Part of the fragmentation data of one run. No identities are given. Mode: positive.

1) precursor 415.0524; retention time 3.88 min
productMz 91.057 rel 21
productMz 119.085 rel 5
productMz 329.847 rel 1
productMz 344.976 rel 27
productMz 415.051 rel 100

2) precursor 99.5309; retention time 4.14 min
productMz 81.044 rel 27
productMz 81.070 rel 100
productMz 82.029 rel 90
productMz 82.065 rel 37
productMz 83.049 rel 42
productMz 83.086 rel 38
productMz 88.004 rel 37
productMz 97.009 rel 30

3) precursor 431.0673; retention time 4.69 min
productMz 91.057 rel 95
productMz 344.976 rel 100
productMz 415.036 rel 21

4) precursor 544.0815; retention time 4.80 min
productMz 91.057 rel 100
productMz 93.036 rel 4
productMz 475.003 rel 51
productMz 491.034 rel 46
productMz 493.013 rel 7
productMz 509.042 rel 5

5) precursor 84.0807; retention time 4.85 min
productMz 84.044 rel 100
productMz 84.081 rel 34

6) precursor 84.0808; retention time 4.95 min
productMz 76.150 rel 5
productMz 84.081 rel 100

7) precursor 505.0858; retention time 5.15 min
productMz 91.057 rel 44
productMz 149.045 rel 14
productMz 167.055 rel 36
productMz 400.984 rel 10
productMz 402.963 rel 16
productMz 418.995 rel 100

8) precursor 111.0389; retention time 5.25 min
productMz 83.060 rel 4
productMz 87.004 rel 13
productMz 88.004 rel 100
productMz 94.029 rel 16
productMz 97.009 rel 54

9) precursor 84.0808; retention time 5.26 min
productMz 84.044 rel 100
productMz 84.055 rel 14
productMz 84.081 rel 48

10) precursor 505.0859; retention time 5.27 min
productMz 91.057 rel 44
productMz 149.045 rel 12
productMz 167.055 rel 33
productMz 400.984 rel 12
productMz 402.964 rel 14
productMz 418.995 rel 100

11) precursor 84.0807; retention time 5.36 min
productMz 84.044 rel 100
productMz 84.081 rel 56

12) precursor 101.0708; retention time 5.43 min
productMz 85.084 rel 5
productMz 101.071 rel 100

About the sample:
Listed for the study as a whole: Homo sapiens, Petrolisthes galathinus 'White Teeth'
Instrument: Q Exactive
Method: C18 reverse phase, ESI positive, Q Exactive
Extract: methanol-water (1:1)
Project: phase2 1000 teeth
